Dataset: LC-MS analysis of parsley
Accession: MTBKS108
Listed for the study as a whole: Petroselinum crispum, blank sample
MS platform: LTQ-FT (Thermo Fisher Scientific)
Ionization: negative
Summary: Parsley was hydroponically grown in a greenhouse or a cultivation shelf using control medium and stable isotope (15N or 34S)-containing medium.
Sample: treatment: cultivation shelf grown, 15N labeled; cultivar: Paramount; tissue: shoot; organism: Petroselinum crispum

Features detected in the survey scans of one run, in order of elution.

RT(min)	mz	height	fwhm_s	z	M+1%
51.54	675.175	2.4e4	10	2	49
51.58	1097.373	7.5e4	22	1	59
51.58	510.219	5.5e4	16	1	37
51.58	941.460	4.9e4	14	1	51
51.61	483.200	4.4e4	18	1	24
51.61	635.256	3.4e4	18	1	36
51.61	577.287	2.3e4	24	-	-
51.61	751.211	2.1e4	28	-	-
51.61	690.922	2.1e4	8	-	-
51.64	979.310	4.4e4	14	1	55
51.64	1101.274	3.4e4	16	1	52
51.64	581.245	2.6e4	24	-	-
51.64	933.304	2.3e4	12	1	53
51.64	577.214	2.2e4	12	-	-
51.67	1197.426	4.9e4	12	1	62
51.71	553.190	2.9e4	16	-	-
51.71	925.466	2.1e4	16	-	-
51.74	487.216	9.7e4	16	1	25
51.74	1071.431	6.3e4	14	1	56
51.74	690.948	4.4e4	20	-	-
51.74	900.366	3.8e4	15	-	-
51.74	507.208	3.2e4	14	-	-
51.74	552.762	3.0e4	24	-	-
51.74	1343.908	3.0e4	18	-	-
51.74	1348.942	2.9e4	27	-	-
51.74	847.455	2.7e4	15	-	-
51.74	966.130	2.7e4	18	-	-
51.74	907.289	2.7e4	19	-	-
51.74	527.235	2.4e4	18	-	-
51.74	345.477	2.2e4	22	-	-
51.78	865.371	8.8e4	15	1	54
51.78	469.218	8.7e4	14	1	15
51.78	705.203	8.3e4	33	1	34
51.78	843.106	8.1e4	23	-	-
51.78	517.721	8.0e4	20	-	-
51.78	562.955	7.9e4	20	-	-
51.78	614.743	7.6e4	20	-	-
51.78	750.211	7.4e4	18	-	-
51.78	964.835	7.4e4	22	-	-
51.78	691.151	7.3e4	20	1	43
51.78	962.254	7.2e4	31	-	-
51.78	612.651	7.2e4	20	-	-
51.78	291.181	7.0e4	15	-	-
51.78	519.214	6.9e4	20	1	28
51.78	1124.128	6.4e4	20	-	-
51.78	967.427	6.3e4	22	-	-
51.78	748.650	6.3e4	15	-	-
51.78	1120.630	5.9e4	20	-	-
51.78	747.097	5.9e4	16	-	-
51.78	959.693	5.8e4	20	-	-
51.78	560.327	5.8e4	18	-	-
51.78	561.200	5.7e4	20	-	-
51.78	562.076	5.6e4	23	-	-
51.78	881.366	5.3e4	13	1	46
51.78	1127.649	5.0e4	18	-	-
51.78	1122.376	4.8e4	20	-	-
51.78	610.574	4.4e4	22	-	-
51.78	481.137	4.1e4	25	-	-
51.78	675.755	4.0e4	20	-	-
51.78	1125.885	4.0e4	20	-	-
51.78	614.187	3.8e4	14	-	-
51.78	847.072	3.8e4	20	-	-
51.78	846.077	3.8e4	16	-	-
51.78	837.376	3.7e4	30	1	42
51.78	1103.384	3.6e4	20	1	63
51.78	518.467	3.5e4	22	-	-
51.78	518.840	3.5e4	23	-	-
51.78	717.203	3.4e4	16	1	49
51.78	615.794	3.3e4	20	-	-
51.78	789.663	3.3e4	18	-	-
51.78	559.456	3.2e4	16	-	-
51.78	482.104	3.1e4	18	-	-
51.78	482.426	3.0e4	22	-	-
51.78	479.855	3.0e4	22	-	-
51.78	941.330	3.0e4	18	1	45
51.78	345.481	2.9e4	9	-	-
51.78	613.695	2.8e4	22	-	-
51.78	552.778	2.8e4	14	-	-
51.78	518.094	2.8e4	20	-	-
51.78	483.722	2.7e4	27	-	-
51.78	560.763	2.7e4	20	-	-
51.78	845.084	2.5e4	23	-	-
51.78	450.507	2.5e4	22	-	-
51.78	562.515	2.5e4	18	-	-
51.78	519.589	2.5e4	25	2	61
51.78	1129.417	2.4e4	20	-	-
51.78	751.776	2.4e4	14	-	-
51.78	469.208	2.4e4	11	-	-
51.78	481.781	2.3e4	16	-	-
51.78	1153.269	2.2e4	10	-	-
51.78	517.350	2.2e4	25	-	-
51.78	711.326	2.2e4	20	-	-
51.78	368.513	2.1e4	16	-	-
51.78	564.720	2.1e4	23	-	-
51.78	448.263	2.1e4	20	-	-
51.81	516.978	5.9e4	22	-	-
51.81	677.025	5.6e4	18	-	-
51.81	614.173	4.3e4	13	-	-
51.81	883.432	4.2e4	15	1	55
51.81	563.836	4.2e4	20	-	-
51.81	673.228	4.0e4	20	-	-
51.81	483.074	3.5e4	20	-	-
51.81	839.176	3.3e4	31	-	-
51.81	674.488	3.3e4	15	-	-
51.81	647.161	3.0e4	22	-	-
51.81	1354.015	2.8e4	16	-	-
51.81	480.495	2.6e4	18	-	-
51.81	671.971	2.6e4	16	-	-
51.81	520.716	2.6e4	22	-	-
51.81	841.136	2.2e4	18	-	-
51.81	1137.576	2.2e4	10	-	-
51.81	520.340	2.2e4	22	-	-
51.81	561.638	2.1e4	22	-	-
51.81	480.175	2.1e4	25	-	-
51.81	511.239	2.1e4	16	-	-
51.88	614.158	3.3e4	31	-	-
51.91	1043.232	8.0e4	15	1	49
51.94	851.356	4.6e4	26	-	-
51.94	789.282	4.2e4	17	1	42
51.94	933.470	3.1e4	9	-	-
51.94	821.281	2.4e4	17	1	51
51.94	789.629	2.0e4	11	-	-
51.97	1143.452	4.5e4	15	1	59
51.97	1159.469	3.3e4	11	1	52
51.97	509.239	2.3e4	11	1	22
52.00	961.241	9.8e4	13	-	-
52.00	697.271	6.3e4	15	1	42
52.00	1027.461	6.1e4	11	1	55
52.00	845.382	4.3e4	13	1	47
52.00	614.168	2.3e4	11	-	-
52.03	448.227	4.4e4	15	-	-
52.03	1097.373	3.3e4	25	-	-
52.03	852.359	2.5e4	22	-	-
52.03	510.219	2.2e4	17	1	33
52.06	1167.452	2.6e4	11	1	66
52.09	875.356	4.6e4	17	1	44
52.09	791.277	3.0e4	13	1	54
52.09	1141.402	2.5e4	15	1	63
52.12	991.252	4.0e4	19	1	56
52.12	953.257	2.7e4	15	1	40
52.12	557.187	2.3e4	13	-	-
52.12	883.230	2.3e4	24	1	67
52.16	383.135	9.7e4	15	1	17
52.16	649.177	8.7e4	15	1	29
52.16	767.371	3.9e4	19	1	37
52.16	611.256	3.6e4	14	1	30
52.16	1121.301	2.1e4	13	1	53
52.19	603.135	5.1e4	20	2	61
52.19	1207.281	4.0e4	20	1	53
52.19	573.256	2.7e4	33	-	-
52.25	591.338	8.5e4	14	1	29
52.29	699.250	4.6e4	16	1	35
52.32	687.286	3.2e4	15	1	33
52.32	649.307	2.8e4	13	1	24
52.36	625.271	4.1e4	21	1	30
52.36	671.276	4.0e4	13	1	34
52.36	529.237	3.6e4	13	1	27
52.36	553.214	2.3e4	17	-	-
52.40	781.198	7.4e4	13	1	31
52.43	481.229	7.1e4	15	1	23
52.43	821.281	4.9e4	18	1	45
52.43	581.218	4.8e4	13	1	28
52.47	577.287	3.4e4	22	1	32
52.51	639.135	5.9e4	15	1	34
52.51	567.230	3.8e4	39	1	32
52.54	471.130	2.6e4	18	1	28
52.58	919.288	3.1e4	18	1	43
52.58	695.182	2.5e4	18	1	31
52.62	779.204	8.8e4	16	1	38
52.62	751.188	6.0e4	15	1	33
52.62	685.380	2.8e4	31	1	43
52.62	721.162	2.7e4	15	1	31
52.69	907.361	2.9e4	13	1	47
52.73	495.245	2.1e4	13	-	-
52.76	635.161	3.2e4	22	1	36
52.76	681.167	2.6e4	15	1	31
52.80	781.220	7.8e4	15	1	33
52.80	625.235	4.8e4	17	1	29
52.80	551.344	2.1e4	13	1	33
52.84	447.224	7.4e4	15	1	22
52.84	749.230	6.4e4	15	1	39
52.87	781.198	3.9e4	19	-	-
52.87	718.175	3.4e4	22	2	66
52.91	651.156	9.7e4	11	1	28
52.91	1299.292	8.5e4	8	1	64
52.91	1097.373	4.2e4	11	1	51
52.91	651.323	2.1e4	17	1	28
52.91	783.163	2.1e4	11	1	27
52.98	613.250	5.4e4	17	1	32
53.01	863.334	1.0e5	13	1	49
53.01	775.303	6.4e4	15	1	38
53.01	605.318	4.9e4	18	1	34
53.01	487.125	2.3e4	35	-	-
53.05	719.219	3.7e4	16	1	36
53.05	855.199	2.2e4	18	1	47
53.09	751.188	3.5e4	18	1	43
53.17	849.246	6.2e4	18	1	41
53.20	631.224	7.3e4	15	1	33
53.20	993.362	4.2e4	17	1	60
53.20	591.338	2.4e4	27	-	-
53.24	541.250	8.3e4	12	1	25
53.24	567.229	3.7e4	25	-	-
53.24	535.240	3.3e4	17	1	30
53.24	771.381	2.8e4	21	1	39
53.24	579.230	2.4e4	15	1	29
53.24	583.167	2.1e4	15	1	24
53.27	649.244	7.2e4	16	1	37
53.27	495.245	3.5e4	21	-	-
53.31	589.156	5.8e4	14	1	25
53.34	509.166	2.9e4	16	-	-
53.37	589.323	6.7e4	14	1	29
53.37	825.188	5.3e4	16	1	37
53.37	507.151	2.3e4	14	1	26
53.44	631.167	6.5e4	31	1	34
53.44	471.130	5.6e4	26	-	-
53.44	539.195	2.6e4	20	1	34
53.47	685.380	4.0e4	16	1	38
53.51	481.229	4.0e4	17	1	26
53.54	613.250	5.9e4	14	1	36
53.54	623.198	2.7e4	18	1	35
53.57	529.135	4.7e4	26	-	-
53.57	719.218	2.2e4	15	1	36
53.61	991.346	2.5e4	19	1	46
53.64	637.271	2.3e4	17	1	40
53.68	857.321	2.3e4	13	1	30
53.72	803.204	9.3e4	18	1	44
53.76	631.224	3.2e4	13	1	34
53.79	877.277	8.6e4	18	1	46
53.79	795.178	5.3e4	18	1	45
53.79	437.239	5.3e4	20	1	18
53.79	635.162	2.3e4	22	1	32
53.90	579.230	4.4e4	17	1	29
53.90	621.249	4.3e4	17	1	34
53.94	733.235	4.4e4	13	1	42
53.94	688.182	2.6e4	15	2	79
53.94	599.271	2.1e4	13	1	36
53.97	829.349	2.8e4	13	1	47
53.97	805.721	2.2e4	11	-	-
54.01	663.260	5.6e4	18	1	39
54.01	495.245	3.5e4	18	1	28
54.05	633.183	4.2e4	16	1	36
54.05	679.188	4.0e4	13	1	38
54.05	625.214	2.8e4	18	1	32
54.09	771.381	2.8e4	22	1	46
54.12	651.323	1.0e5	13	1	32
54.16	993.361	7.6e4	16	1	47
54.16	951.327	3.6e4	26	1	49
54.16	697.271	2.3e4	13	1	33
54.20	997.335	2.4e4	68	-	-
54.23	577.287	5.9e4	15	1	33
54.27	509.224	7.1e4	15	1	23
54.27	517.193	4.8e4	15	1	19
54.27	481.229	4.4e4	15	1	23
54.27	471.187	2.4e4	17	-	-
54.31	551.344	5.9e4	17	1	27
54.41	569.224	2.1e4	17	1	26
54.44	943.267	2.3e4	15	1	46
54.48	1095.279	3.0e4	13	1	58
54.52	1021.320	8.4e4	15	1	47
54.52	669.146	2.6e4	15	1	34
54.55	1025.293	5.2e4	13	1	52
54.55	575.271	4.5e4	17	1	28
54.55	807.238	2.3e4	17	1	48
54.55	551.214	2.3e4	17	1	47
54.59	683.161	3.0e4	17	1	34
54.66	835.230	1.1e5	17	1	40
54.66	662.263	3.9e4	19	-	-
54.66	373.119	2.3e4	19	1	26
54.69	1101.508	2.1e4	14	1	49
54.76	597.255	6.3e4	13	1	33
54.76	677.239	4.5e4	17	1	36
54.76	500.235	3.4e4	19	1	31
54.76	909.377	3.3e4	28	1	55
54.76	473.216	2.2e4	21	-	-
54.79	1081.415	4.4e4	28	1	64
54.87	621.249	5.6e4	16	1	33
54.93	572.256	2.3e4	13	-	-
54.96	509.260	1.0e5	15	1	25
54.99	1125.441	3.2e4	12	1	61
54.99	1053.421	2.1e4	12	1	52
55.05	1067.400	1.1e5	12	1	62
55.05	731.183	2.9e4	14	2	60
55.09	699.251	7.4e4	15	1	26
55.09	1003.253	6.0e4	18	1	45
55.09	659.256	3.5e4	17	1	26
55.09	557.114	3.0e4	27	-	-
55.09	957.305	2.7e4	13	1	62
55.13	853.273	4.5e4	17	1	41
55.17	1089.422	7.9e4	15	1	59
55.17	690.936	2.3e4	21	-	-
55.17	614.164	2.3e4	13	-	-
55.17	552.749	2.2e4	11	-	-
55.21	653.152	4.0e4	17	1	45
55.21	1231.354	3.0e4	19	1	66
55.21	690.921	2.1e4	13	-	-
55.24	1207.280	6.0e4	24	1	69
55.24	657.056	3.8e4	12	1	29
55.24	1169.188	3.3e4	22	1	63
55.27	1303.376	3.6e4	14	1	55
55.27	557.139	3.3e4	22	-	-
55.27	1125.887	2.2e4	30	-	-
55.27	349.093	2.2e4	28	-	-
55.31	614.184	2.2e4	11	1	39
55.34	691.152	4.5e4	28	1	33
55.34	1115.773	2.8e4	17	1	48
55.34	558.118	2.6e4	24	-	-
55.34	953.274	2.4e4	17	1	48
55.34	1087.312	2.2e4	14	1	41
55.36	836.200	4.4e4	22	2	88
55.36	1007.379	4.1e4	13	1	64
55.36	469.151	4.0e4	28	-	-
55.36	829.221	3.6e4	17	1	42
55.36	560.148	2.5e4	28	-	-
55.36	111.428	2.4e4	24	-	-
55.36	1149.479	2.4e4	17	1	58
55.42	437.239	9.7e4	20	1	24
55.42	495.245	4.5e4	15	1	20
55.42	1221.400	3.0e4	19	1	65
55.45	909.378	3.3e4	16	1	54
55.48	943.268	4.4e4	14	1	60
55.48	1139.327	3.1e4	17	1	62
55.52	837.247	2.8e4	16	1	38
55.52	575.271	2.5e4	33	1	27
55.56	1067.400	2.5e4	15	1	50
55.63	509.260	4.9e4	15	1	27
55.67	663.260	8.6e4	23	1	37
55.67	591.339	3.5e4	49	1	31
55.70	819.235	9.3e4	12	1	36
55.70	919.303	3.0e4	12	1	59
55.70	909.434	2.1e4	12	1	44
55.73	1201.364	5.1e4	12	1	57
55.73	677.239	2.3e4	16	1	33
55.76	632.253	2.9e4	15	-	-
55.79	401.182	7.4e4	17	1	24
55.79	799.340	5.5e4	10	1	42
55.79	355.176	4.4e4	13	1	17
55.79	829.220	2.7e4	17	1	39
55.79	399.166	2.4e4	12	-	-
55.83	1103.270	3.0e4	19	1	64
55.83	1248.435	2.4e4	11	-	-
55.83	637.154	2.1e4	13	-	-
55.83	653.128	2.0e4	21	-	-
55.87	715.097	2.7e4	19	-	-
55.87	1279.442	2.6e4	13	-	-
55.87	1253.334	2.2e4	17	-	-
55.91	1285.270	6.5e4	13	1	54
55.91	1265.320	6.3e4	21	1	51
55.91	1269.308	3.9e4	21	1	77
55.91	1284.264	3.4e4	15	-	-
55.95	615.122	3.0e4	19	1	39
55.95	616.148	3.0e4	13	-	-
55.95	612.379	2.7e4	21	-	-
55.95	615.343	2.6e4	17	-	-
55.95	427.140	2.5e4	13	-	-
55.95	615.108	2.3e4	19	-	-
55.95	1207.519	2.1e4	19	-	-
55.99	123.036	8.0e4	18	-	-
55.99	923.264	4.7e4	14	2	89
55.99	1233.300	3.5e4	18	-	-
55.99	749.193	2.6e4	21	-	-
55.99	618.697	2.4e4	21	-	-
56.02	615.193	6.6e4	13	-	-
56.02	615.197	6.2e4	21	-	-
56.02	615.136	5.1e4	19	1	42
56.02	615.127	3.6e4	19	1	39
56.02	615.211	3.5e4	21	-	-
56.02	617.989	3.1e4	19	-	-
56.02	615.099	2.3e4	19	-	-
56.02	611.685	2.2e4	19	-	-
56.05	615.145	1.0e5	19	-	-
56.05	690.949	6.9e4	16	-	-
56.05	1231.854	4.7e4	14	-	-
56.05	1088.277	3.6e4	18	-	-
56.05	615.220	3.1e4	17	-	-
56.05	615.113	3.0e4	17	-	-
56.05	571.183	2.9e4	21	-	-
56.05	615.231	2.3e4	23	1	58
56.05	123.237	2.2e4	14	-	-
56.05	615.238	2.1e4	11	1	63
56.08	615.188	1.1e5	25	-	-
56.08	1053.423	6.0e4	10	-	-
56.08	943.269	5.9e4	20	-	-
56.08	615.207	4.4e4	21	-	-
56.08	614.997	3.2e4	23	-	-
56.08	325.157	2.9e4	10	-	-
56.08	1227.229	2.7e4	13	-	-
56.08	394.833	2.4e4	14	-	-
56.11	616.155	5.6e4	25	-	-
56.11	1202.834	5.2e4	7	-	-
56.11	520.341	4.4e4	22	2	78
56.11	427.140	2.8e4	8	-	-
56.11	713.139	2.7e4	16	-	-
56.11	615.236	2.4e4	19	-	-
56.11	615.253	2.3e4	18	-	-
56.14	368.517	5.4e4	22	-	-
56.14	719.184	4.5e4	13	-	-
56.14	325.161	3.8e4	43	-	-
56.17	690.965	9.9e4	15	-	-
56.17	552.775	9.1e4	15	-	-
56.17	1277.323	6.5e4	14	-	-
